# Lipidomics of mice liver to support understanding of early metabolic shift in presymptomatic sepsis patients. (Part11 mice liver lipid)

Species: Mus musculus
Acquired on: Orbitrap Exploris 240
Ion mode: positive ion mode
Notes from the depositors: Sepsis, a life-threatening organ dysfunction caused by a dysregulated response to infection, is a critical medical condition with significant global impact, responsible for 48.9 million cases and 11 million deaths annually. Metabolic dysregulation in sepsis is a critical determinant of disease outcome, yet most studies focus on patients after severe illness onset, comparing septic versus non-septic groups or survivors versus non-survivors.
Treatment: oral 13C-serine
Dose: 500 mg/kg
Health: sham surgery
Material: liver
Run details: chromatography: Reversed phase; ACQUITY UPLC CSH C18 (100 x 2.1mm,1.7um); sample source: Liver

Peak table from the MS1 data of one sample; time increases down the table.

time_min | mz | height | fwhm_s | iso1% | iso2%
15.00 | 757.576 | 4.1e5 | 4 | 60 | -
15.00 | 764.674 | 2.7e5 | 5 | 59 | -
15.00 | 778.692 | 2.7e5 | 4 | 73 | -
15.01 | 620.707 | 2.0e5 | 3 | - | -
15.03 | 762.660 | 4.7e5 | 5 | 61 | -
15.03 | 767.615 | 2.3e5 | 3 | 57 | -
15.03 | 783.588 | 1.9e5 | 3 | - | -
15.04 | 1082.383 | 3.5e5 | 3 | - | -
15.04 | 818.718 | 2.0e5 | 6 | 78 | -
15.05 | 1083.384 | 4.6e5 | 3 | 75 | 47
15.05 | 774.568 | 2.6e5 | 5 | - | -
15.05 | 664.660 | 2.0e5 | 8 | - | -
15.05 | 724.041 | 1.7e5 | 15 | - | -
15.05 | 304.896 | 1.3e5 | 58 | - | -
15.06 | 716.522 | 2.0e5 | 8 | - | -
15.06 | 335.279 | 1.5e5 | 7 | - | -
15.06 | 1403.262 | 1.3e5 | 14 | - | -
15.07 | 838.670 | 1.1e6 | 4 | - | -
15.07 | 1392.472 | 6.8e5 | 3 | 112 | -
15.07 | 1378.443 | 2.2e5 | 3 | 95 | 94
15.07 | 892.541 | 2.1e5 | 19 | - | -
15.07 | 645.490 | 1.7e5 | 3 | - | -
15.07 | 691.507 | 1.7e5 | 8 | - | -
15.07 | 906.774 | 1.6e5 | 7 | - | -
15.07 | 652.661 | 1.6e5 | 4 | - | -
15.07 | 739.886 | 1.6e5 | 5 | - | -
15.07 | 798.262 | 1.6e5 | 8 | 90 | -
15.07 | 672.492 | 1.4e5 | 3 | - | -
15.07 | 695.021 | 1.4e5 | 8 | - | -
15.07 | 346.880 | 1.3e5 | 16 | - | -
15.08 | 839.670 | 1.0e6 | 4 | - | -
15.08 | 853.681 | 5.5e5 | 6 | - | -
15.08 | 203.086 | 5.0e5 | 5 | - | -
15.08 | 882.732 | 4.0e5 | 3 | 58 | -
15.08 | 826.669 | 3.9e5 | 4 | 51 | -
15.08 | 704.517 | 3.5e5 | 3 | - | -
15.08 | 772.566 | 2.9e5 | 3 | - | -
15.08 | 713.550 | 2.2e5 | 4 | - | -
15.08 | 782.083 | 2.2e5 | 8 | - | -
15.08 | 759.572 | 2.1e5 | 11 | - | -
15.08 | 418.880 | 2.0e5 | 5 | - | -
15.08 | 926.684 | 1.9e5 | 5 | - | -
15.08 | 910.663 | 1.7e5 | 7 | - | -
15.08 | 535.378 | 1.7e5 | 3 | - | -
15.08 | 956.208 | 1.4e5 | 10 | - | -
15.08 | 224.956 | 1.4e5 | 56 | - | -
15.08 | 790.585 | 1.4e5 | 24 | - | -
15.08 | 600.556 | 1.3e5 | 9 | - | -
15.08 | 227.449 | 1.3e5 | 4 | - | -
15.08 | 203.167 | 1.3e5 | 3 | - | -
15.09 | 1400.265 | 3.2e5 | 15 | 70 | -
15.09 | 720.538 | 2.2e5 | 7 | 108 | -
15.09 | 742.546 | 1.9e5 | 7 | - | -
15.09 | 731.535 | 1.8e5 | 15 | - | -
15.09 | 922.311 | 1.8e5 | 3 | - | -
15.09 | 778.915 | 1.6e5 | 9 | - | -
15.09 | 758.567 | 1.5e5 | 7 | - | -
15.09 | 1339.308 | 1.4e5 | 12 | 76 | -
15.09 | 832.607 | 1.3e5 | 6 | - | -
15.09 | 885.598 | 1.3e5 | 3 | - | -
15.10 | 1249.250 | 1.6e5 | 6 | - | -
15.10 | 777.573 | 1.6e5 | 4 | - | -
15.10 | 492.884 | 1.3e5 | 7 | - | -
15.10 | 908.550 | 1.3e5 | 3 | - | -
15.11 | 875.652 | 3.2e5 | 5 | 59 | -
15.11 | 1354.351 | 1.7e5 | 2 | - | -
15.11 | 796.587 | 1.4e5 | 7 | - | -
15.13 | 269.226 | 1.1e6 | 5 | 24 | -
15.13 | 552.490 | 4.0e5 | 4 | 36 | -
15.13 | 926.760 | 2.7e5 | 3 | 70 | -
15.13 | 1402.263 | 1.7e5 | 17 | - | -
15.13 | 521.328 | 1.5e5 | 17 | - | -
15.13 | 686.643 | 1.3e5 | 3 | - | -
15.13 | 898.726 | 1.3e5 | 3 | - | -
15.14 | 1250.249 | 1.9e5 | 10 | - | -
15.14 | 1248.250 | 1.5e5 | 6 | - | -
15.16 | 1040.769 | 1.4e5 | 3 | 64 | -
15.17 | 1054.297 | 4.8e5 | 4 | 102 | 88
15.17 | 1445.944 | 2.8e5 | 5 | 98 | 53
15.17 | 1423.965 | 1.4e5 | 3 | - | -
15.19 | 1440.991 | 8.8e5 | 5 | 86 | 43
15.19 | 755.616 | 1.6e5 | 5 | 65 | -
15.20 | 757.649 | 7.7e5 | 5 | - | -
15.20 | 1293.384 | 4.0e5 | 3 | 103 | 78
15.20 | 936.822 | 3.7e5 | 4 | 64 | 27
15.20 | 750.661 | 3.2e5 | 4 | 75 | -
15.20 | 599.504 | 3.2e5 | 4 | 39 | -
15.20 | 760.646 | 2.9e5 | 3 | - | -
15.20 | 806.722 | 2.6e5 | 5 | 45 | -
15.20 | 1292.384 | 2.5e5 | 4 | - | -
15.20 | 964.851 | 1.9e5 | 6 | 79 | -
15.20 | 778.691 | 1.8e5 | 4 | 69 | -
15.20 | 740.675 | 1.5e5 | 8 | 66 | -
15.20 | 1039.358 | 1.5e5 | 3 | 70 | 60
15.20 | 941.781 | 1.4e5 | 9 | 70 | -
15.20 | 743.633 | 1.3e5 | 7 | - | -
15.20 | 990.764 | 1.3e5 | 6 | 85 | -
15.21 | 1449.979 | 1.3e6 | 4 | 79 | 44
15.21 | 1493.938 | 5.3e5 | 4 | 87 | 41
15.21 | 675.592 | 3.3e5 | 4 | - | -
15.21 | 670.635 | 2.7e5 | 4 | 36 | -
15.21 | 1487.930 | 2.2e5 | 5 | 110 | 55
15.21 | 992.882 | 2.0e5 | 4 | 79 | -
15.21 | 944.829 | 1.7e5 | 7 | 58 | 41
15.21 | 776.677 | 1.5e5 | 5 | - | -
15.21 | 685.615 | 1.5e5 | 5 | - | -
15.21 | 792.708 | 1.4e5 | 4 | - | -
15.22 | 760.676 | 2.9e5 | 8 | - | -
15.22 | 691.563 | 1.7e5 | 4 | 46 | -
15.24 | 826.671 | 1.7e5 | 4 | 64 | -
15.25 | 841.747 | 4.4e5 | 3 | 121 | -
15.25 | 841.246 | 2.3e5 | 3 | - | -
15.25 | 864.707 | 2.1e5 | 7 | 63 | -
15.26 | 885.639 | 1.3e5 | 7 | 62 | -
15.27 | 966.755 | 4.4e5 | 5 | 76 | 32
15.27 | 971.710 | 3.2e5 | 5 | 74 | -
15.27 | 987.683 | 3.2e5 | 4 | 73 | 32
15.28 | 1467.493 | 5.5e5 | 4 | 113 | 94
15.28 | 1466.492 | 3.4e5 | 4 | - | -
15.28 | 1493.022 | 3.0e5 | 5 | 79 | -
15.28 | 1452.459 | 2.5e5 | 3 | 93 | 80
15.28 | 906.849 | 1.5e5 | 7 | 68 | -
15.28 | 708.629 | 1.3e5 | 4 | - | -
15.29 | 812.655 | 8.0e5 | 4 | - | -
15.29 | 810.605 | 3.4e5 | 5 | 42 | -
15.29 | 817.608 | 3.3e5 | 3 | - | -
15.29 | 681.483 | 2.9e5 | 13 | - | -
15.29 | 1156.402 | 2.7e5 | 3 | 104 | -
15.29 | 1016.771 | 2.4e5 | 4 | 72 | -
15.29 | 814.692 | 1.9e5 | 4 | - | -
15.29 | 815.696 | 1.8e5 | 3 | 73 | -
15.29 | 1037.699 | 1.7e5 | 3 | 63 | -
15.29 | 513.843 | 1.6e5 | 5 | - | -
15.29 | 686.440 | 1.6e5 | 38 | - | -
15.29 | 781.583 | 1.5e5 | 43 | - | -
15.29 | 765.573 | 1.4e5 | 9 | - | -
15.29 | 1451.455 | 1.3e5 | 3 | - | -
15.30 | 712.645 | 2.6e5 | 13 | 48 | -
15.30 | 793.632 | 2.3e5 | 5 | 58 | -
15.30 | 844.742 | 1.8e5 | 7 | 49 | -
15.30 | 809.605 | 1.8e5 | 5 | - | -
15.32 | 916.740 | 3.0e5 | 5 | 69 | 28
15.32 | 921.696 | 2.4e5 | 4 | 57 | -
15.32 | 937.667 | 2.2e5 | 5 | 78 | -
15.32 | 717.600 | 1.7e5 | 11 | 48 | -
15.32 | 768.708 | 1.4e5 | 15 | - | -
15.35 | 743.616 | 1.9e5 | 4 | 44 | -
15.36 | 738.660 | 3.2e5 | 5 | 54 | -
15.36 | 794.722 | 1.7e5 | 5 | 57 | -
15.37 | 994.330 | 1.5e5 | 5 | 76 | 72
15.38 | 963.684 | 6.4e5 | 7 | 70 | 29
15.38 | 998.817 | 3.2e5 | 7 | 80 | 33
15.39 | 942.754 | 9.8e5 | 7 | 67 | 28
15.39 | 1048.833 | 8.2e5 | 4 | 73 | 34
15.39 | 947.710 | 6.1e5 | 7 | 72 | 25
15.39 | 926.760 | 3.3e5 | 4 | 71 | 19
15.39 | 984.801 | 2.5e5 | 6 | 61 | -
15.39 | 785.608 | 1.7e5 | 4 | 75 | -
15.39 | 883.680 | 1.3e5 | 3 | - | -
15.39 | 806.723 | 1.3e5 | 4 | 48 | -
15.40 | 1020.801 | 6.2e5 | 4 | 75 | 29
15.40 | 1034.818 | 6.0e5 | 5 | 73 | 26
15.40 | 764.676 | 5.2e5 | 5 | 52 | 29
15.40 | 769.632 | 3.0e5 | 5 | 60 | -
15.40 | 870.696 | 2.9e5 | 4 | 61 | -
15.40 | 820.738 | 2.9e5 | 5 | 56 | -
15.40 | 1443.007 | 2.4e5 | 5 | 78 | 43
15.40 | 970.786 | 2.1e5 | 7 | 80 | -
15.40 | 792.706 | 1.6e5 | 5 | 56 | -
15.40 | 765.094 | 1.3e5 | 3 | - | -
15.41 | 878.255 | 8.1e5 | 3 | 149 | -
15.41 | 1367.403 | 2.4e5 | 3 | 109 | 89
15.41 | 1366.403 | 1.6e5 | 3 | - | -
15.42 | 1128.315 | 3.6e5 | 4 | 97 | 101
15.44 | 1473.976 | 5.5e5 | 5 | 99 | 48
15.44 | 1451.995 | 2.4e5 | 5 | 90 | -
15.46 | 648.738 | 2.2e5 | 4 | 47 | -
15.46 | 790.691 | 1.9e5 | 9 | - | -
15.46 | 795.648 | 1.5e5 | 8 | 52 | -
15.47 | 1484.449 | 1.2e6 | 4 | 141 | -
15.47 | 821.663 | 2.1e5 | 7 | 52 | -
15.47 | 1495.038 | 1.7e5 | 5 | 84 | 32
15.47 | 623.002 | 1.6e5 | 3 | 90 | -
15.47 | 872.771 | 1.6e5 | 7 | 61 | -
15.47 | 837.638 | 1.5e5 | 7 | - | -
15.50 | 816.708 | 3.2e5 | 11 | 59 | -
15.50 | 861.635 | 1.5e5 | 4 | 59 | -
15.51 | 923.710 | 1.1e6 | 10 | 70 | -
15.51 | 939.684 | 1.1e6 | 10 | 67 | -
15.51 | 840.706 | 2.1e5 | 5 | 61 | -
15.51 | 845.663 | 1.7e5 | 5 | 59 | -
15.51 | 863.647 | 1.3e5 | 15 | - | -
15.52 | 960.801 | 3.6e5 | 5 | - | -
15.52 | 1230.420 | 1.8e5 | 4 | 111 | -
15.52 | 847.677 | 1.5e5 | 10 | - | -
15.53 | 1024.832 | 9.7e5 | 4 | 69 | 25
15.53 | 994.786 | 6.8e5 | 4 | 80 | -
15.53 | 1010.817 | 5.8e5 | 4 | 68 | 25
15.53 | 999.741 | 3.9e5 | 4 | 81 | 32
15.53 | 1015.715 | 3.9e5 | 4 | 81 | 40
15.53 | 842.722 | 2.7e5 | 9 | 70 | -
15.53 | 1050.850 | 2.3e5 | 4 | 86 | 38
15.53 | 1036.831 | 1.3e5 | 4 | 82 | -
15.55 | 996.799 | 6.5e5 | 5 | 58 | -
15.57 | 915.265 | 8.3e5 | 4 | - | -
15.57 | 961.809 | 3.5e5 | 11 | - | -
15.57 | 481.413 | 2.0e5 | 3 | 58 | -
15.58 | 868.738 | 1.1e6 | 5 | 62 | -
15.58 | 873.694 | 5.9e5 | 5 | 64 | -
15.58 | 892.739 | 5.8e5 | 7 | 74 | -
15.58 | 889.668 | 5.1e5 | 5 | 54 | 27
15.58 | 913.668 | 3.7e5 | 6 | 65 | -
15.58 | 897.698 | 3.2e5 | 6 | 67 | -
15.58 | 925.803 | 2.5e5 | 7 | - | -
15.58 | 910.785 | 2.3e5 | 5 | 72 | -
15.58 | 919.263 | 2.2e5 | 3 | - | -
15.58 | 934.786 | 1.3e5 | 7 | - | -
15.60 | 1442.422 | 1.8e5 | 3 | 78 | 46
15.61 | 915.684 | 1.1e6 | 7 | 61 | -
15.61 | 924.800 | 3.8e5 | 11 | - | -
15.61 | 866.722 | 2.8e5 | 5 | 44 | -
15.61 | 871.679 | 1.5e5 | 3 | - | -
15.61 | 1070.350 | 1.5e5 | 5 | 60 | -
15.61 | 934.880 | 1.4e5 | 7 | 61 | -
15.61 | 803.588 | 1.3e5 | 8 | - | -
15.62 | 950.817 | 1.3e6 | 5 | 71 | 22
15.62 | 936.799 | 6.2e5 | 5 | 65 | 21
15.62 | 499.314 | 1.4e5 | 14 | 47 | -
15.63 | 778.581 | 1.8e5 | 3 | - | -
15.64 | 1203.334 | 3.5e5 | 4 | 89 | 72
15.64 | 985.796 | 3.5e5 | 5 | - | -
15.64 | 830.724 | 3.0e5 | 4 | 67 | -
15.64 | 1202.334 | 2.6e5 | 5 | - | -
15.64 | 1014.848 | 2.1e5 | 3 | 71 | -
15.64 | 886.785 | 1.5e5 | 3 | 78 | -
15.64 | 1103.800 | 1.4e5 | 3 | - | -
15.64 | 1475.991 | 1.3e5 | 6 | - | -
15.65 | 1471.037 | 4.0e5 | 5 | 76 | 42
15.65 | 751.555 | 1.4e5 | 5 | - | -
15.67 | 272.944 | 1.6e5 | 16 | - | -
15.68 | 880.717 | 8.2e5 | 4 | 66 | -
15.68 | 885.674 | 3.5e5 | 4 | - | -
15.69 | 973.726 | 1.3e6 | 4 | 65 | -
15.69 | 989.699 | 1.2e6 | 4 | 69 | -
15.69 | 1015.715 | 1.1e6 | 5 | 66 | 39
15.69 | 999.742 | 9.2e5 | 5 | 75 | 25
15.69 | 1024.831 | 7.2e5 | 4 | 79 | -
15.69 | 1050.848 | 4.7e5 | 4 | 84 | -
15.69 | 1010.816 | 4.2e5 | 4 | 72 | -
15.69 | 1022.816 | 3.6e5 | 4 | 81 | -
15.69 | 1036.832 | 3.5e5 | 4 | 73 | -
15.69 | 908.748 | 2.5e5 | 3 | 75 | -
15.69 | 901.648 | 1.7e5 | 5 | 87 | -
15.70 | 752.634 | 3.4e5 | 4 | 58 | -
15.71 | 740.676 | 3.1e5 | 9 | 47 | -
15.71 | 796.740 | 2.0e5 | 10 | 47 | -
15.71 | 766.692 | 1.9e5 | 7 | 50 | -
15.71 | 745.628 | 1.8e5 | 6 | - | -
15.72 | 952.274 | 9.9e5 | 4 | - | -
15.74 | 911.712 | 1.6e5 | 3 | 65 | -
15.74 | 927.683 | 1.6e5 | 5 | 60 | -
15.75 | 906.754 | 2.4e5 | 4 | 69 | -
15.75 | 797.663 | 2.0e5 | 5 | 53 | -
15.77 | 792.707 | 3.5e5 | 7 | 59 | 24
15.77 | 848.769 | 2.1e5 | 6 | 60 | -
15.77 | 824.682 | 1.4e5 | 9 | - | -
15.78 | 818.723 | 4.7e5 | 9 | 59 | 28
15.78 | 1004.857 | 3.8e5 | 4 | 33 | -
15.78 | 989.836 | 3.5e5 | 4 | - | -
15.78 | 961.797 | 2.6e5 | 5 | - | -
15.78 | 932.770 | 1.6e5 | 5 | 66 | -
15.78 | 860.771 | 1.4e5 | 7 | 73 | -
15.78 | 724.535 | 1.3e5 | 23 | - | -
15.79 | 759.231 | 1.5e5 | 22 | - | -
15.80 | 996.801 | 7.2e5 | 5 | 72 | -
15.80 | 1017.730 | 3.7e5 | 5 | 77 | 47
15.80 | 874.784 | 3.2e5 | 7 | 57 | -
15.80 | 1052.864 | 2.3e5 | 5 | 70 | -
15.80 | 1038.848 | 1.4e5 | 5 | - | -
15.80 | 866.781 | 1.4e5 | 7 | - | -
15.81 | 1001.758 | 3.8e5 | 7 | 86 | -
15.81 | 936.801 | 3.4e5 | 12 | - | -
15.81 | 637.017 | 2.0e5 | 3 | 90 | -
15.82 | 849.694 | 9.7e5 | 5 | 54 | 18
15.82 | 986.817 | 7.6e5 | 5 | 75 | -
15.82 | 865.670 | 5.7e5 | 5 | 55 | 25
15.83 | 991.716 | 1.3e6 | 5 | 71 | 41
15.83 | 900.796 | 9.2e5 | 8 | 58 | 19
15.83 | 1026.848 | 7.0e5 | 5 | 77 | 43
15.83 | 886.787 | 4.2e5 | 5 | 50 | -
15.84 | 998.814 | 7.5e5 | 5 | 59 | -
15.84 | 1012.833 | 4.6e5 | 4 | 78 | 41
15.84 | 799.588 | 1.5e5 | 7 | - | -
15.84 | 382.316 | 1.3e5 | 47 | - | -
15.85 | 1278.354 | 3.6e5 | 3 | 56 | 46
15.85 | 1276.353 | 2.2e5 | 4 | 125 | -
15.85 | 549.416 | 1.5e5 | 7 | - | -
15.85 | 644.494 | 1.4e5 | 22 | - | -
15.86 | 989.284 | 1.2e6 | 4 | 193 | -
15.86 | 912.801 | 1.1e6 | 7 | 67 | -
15.86 | 774.565 | 1.9e5 | 12 | - | -
15.86 | 811.104 | 1.5e5 | 20 | - | -
15.87 | 980.864 | 3.1e5 | 3 | 74 | -
15.87 | 910.786 | 3.0e5 | 4 | 83 | -
15.87 | 750.556 | 2.2e5 | 5 | 73 | -
15.87 | 959.686 | 1.8e5 | 3 | - | -
15.87 | 730.535 | 1.7e5 | 12 | - | -
15.87 | 757.557 | 1.7e5 | 5 | - | -
15.87 | 986.702 | 1.5e5 | 3 | - | -
15.87 | 817.943 | 1.5e5 | 9 | - | -
15.89 | 937.799 | 5.3e5 | 6 | - | -
15.89 | 966.844 | 3.8e5 | 7 | 84 | -
15.89 | 882.755 | 2.6e5 | 4 | - | -
15.89 | 704.516 | 2.3e5 | 6 | - | -
15.89 | 884.758 | 2.1e5 | 6 | - | -
15.89 | 695.021 | 1.8e5 | 4 | - | -
15.89 | 744.453 | 1.5e5 | 9 | - | -
15.89 | 927.189 | 1.4e5 | 12 | - | -
15.89 | 758.221 | 1.4e5 | 9 | - | -
15.89 | 430.914 | 1.4e5 | 25 | - | -
15.90 | 726.643 | 4.1e5 | 5 | 72 | -
15.90 | 216.923 | 2.6e5 | 54 | - | -
15.90 | 721.205 | 2.0e5 | 9 | - | -
15.90 | 754.692 | 1.9e5 | 10 | - | -
15.90 | 772.568 | 1.8e5 | 3 | - | -
15.90 | 732.545 | 1.8e5 | 9 | - | -
15.90 | 565.855 | 1.7e5 | 8 | - | -
15.90 | 784.722 | 1.6e5 | 6 | - | -
15.90 | 662.833 | 1.6e5 | 7 | - | -
15.90 | 762.561 | 1.6e5 | 9 | - | -
15.90 | 598.453 | 1.4e5 | 20 | - | -
15.90 | 856.304 | 1.4e5 | 14 | - | -
15.91 | 741.653 | 2.2e5 | 11 | - | -
15.91 | 909.773 | 1.9e5 | 5 | - | -
15.91 | 1034.677 | 1.9e5 | 8 | - | -
15.91 | 227.449 | 1.8e5 | 5 | - | -
15.91 | 739.886 | 1.4e5 | 10 | 154 | -
15.92 | 203.086 | 5.0e5 | 7 | - | -
15.92 | 961.799 | 3.7e5 | 4 | - | -
15.92 | 934.786 | 3.1e5 | 4 | 54 | -
15.92 | 570.458 | 2.9e5 | 388 | - | -
15.92 | 1016.862 | 2.5e5 | 3 | - | -
15.92 | 759.232 | 2.3e5 | 5 | 93 | -
15.92 | 708.587 | 2.1e5 | 5 | - | -
15.92 | 790.585 | 2.0e5 | 10 | - | -
15.92 | 723.562 | 2.0e5 | 8 | - | -
15.92 | 783.578 | 1.8e5 | 5 | - | -
15.92 | 748.543 | 1.7e5 | 11 | - | -
15.92 | 600.468 | 1.7e5 | 128 | - | -
15.92 | 227.452 | 1.6e5 | 6 | - | -
15.92 | 908.771 | 1.6e5 | 7 | - | -
15.92 | 936.568 | 1.4e5 | 18 | - | -
15.92 | 701.193 | 1.3e5 | 16 | - | -
15.93 | 495.429 | 3.0e5 | 4 | - | -
15.93 | 778.915 | 2.7e5 | 4 | - | -
15.93 | 572.437 | 2.3e5 | 61 | - | -
15.93 | 770.706 | 2.3e5 | 9 | 56 | -
15.93 | 274.274 | 2.2e5 | 125 | - | -
15.93 | 753.061 | 2.0e5 | 9 | - | -
15.93 | 520.333 | 2.0e5 | 11 | - | -
15.93 | 584.473 | 1.9e5 | 15 | - | -
15.93 | 869.647 | 1.8e5 | 5 | - | -
15.93 | 682.179 | 1.6e5 | 7 | - | -
15.93 | 798.262 | 1.6e5 | 32 | - | -
15.93 | 836.957 | 1.5e5 | 13 | - | -
15.93 | 875.654 | 1.4e5 | 13 | - | -
15.94 | 972.801 | 1.2e6 | 6 | 73 | -
15.94 | 1028.862 | 4.6e5 | 5 | 58 | -
15.94 | 987.812 | 3.2e5 | 4 | - | -
15.94 | 1014.848 | 2.4e5 | 5 | - | -
15.94 | 868.645 | 2.0e5 | 9 | - | -
15.94 | 720.537 | 1.8e5 | 4 | - | -
15.94 | 499.314 | 1.5e5 | 6 | - | -
15.95 | 832.740 | 1.8e5 | 3 | - | -
15.95 | 806.721 | 1.7e5 | 8 | - | -
15.95 | 739.548 | 1.7e5 | 13 | - | -
15.95 | 779.247 | 1.6e5 | 3 | - | -
15.95 | 716.525 | 1.4e5 | 5 | - | -
15.95 | 573.359 | 1.4e5 | 4 | - | -
15.96 | 721.553 | 1.1e6 | 11 | 48 | -
15.96 | 993.729 | 4.4e5 | 7 | 64 | -
15.96 | 977.759 | 3.8e5 | 6 | 92 | -
15.96 | 750.556 | 1.7e5 | 9 | - | -
15.98 | 858.754 | 6.1e5 | 5 | 63 | 24
15.98 | 914.812 | 3.0e5 | 13 | 57 | -
15.98 | 879.684 | 1.8e5 | 3 | 80 | -
15.98 | 356.909 | 1.8e5 | 53 | - | -
15.98 | 272.944 | 1.4e5 | 27 | - | -
16.00 | 1026.293 | 7.9e5 | 3 | 192 | -
16.00 | 863.710 | 3.7e5 | 4 | 56 | -
16.01 | 884.770 | 4.8e5 | 5 | 59 | -
16.01 | 889.724 | 2.4e5 | 7 | 63 | -
16.01 | 905.698 | 1.3e5 | 3 | - | -
16.02 | 1017.734 | 1.5e5 | 4 | - | -
16.04 | 954.761 | 9.7e5 | 5 | 40 | 13
16.04 | 1005.867 | 9.3e5 | 5 | 47 | 19
16.04 | 970.734 | 7.8e5 | 5 | - | -
16.04 | 1350.372 | 2.3e5 | 3 | 101 | -
16.04 | 764.572 | 2.2e5 | 17 | - | -
16.04 | 1019.745 | 2.0e5 | 7 | 52 | -
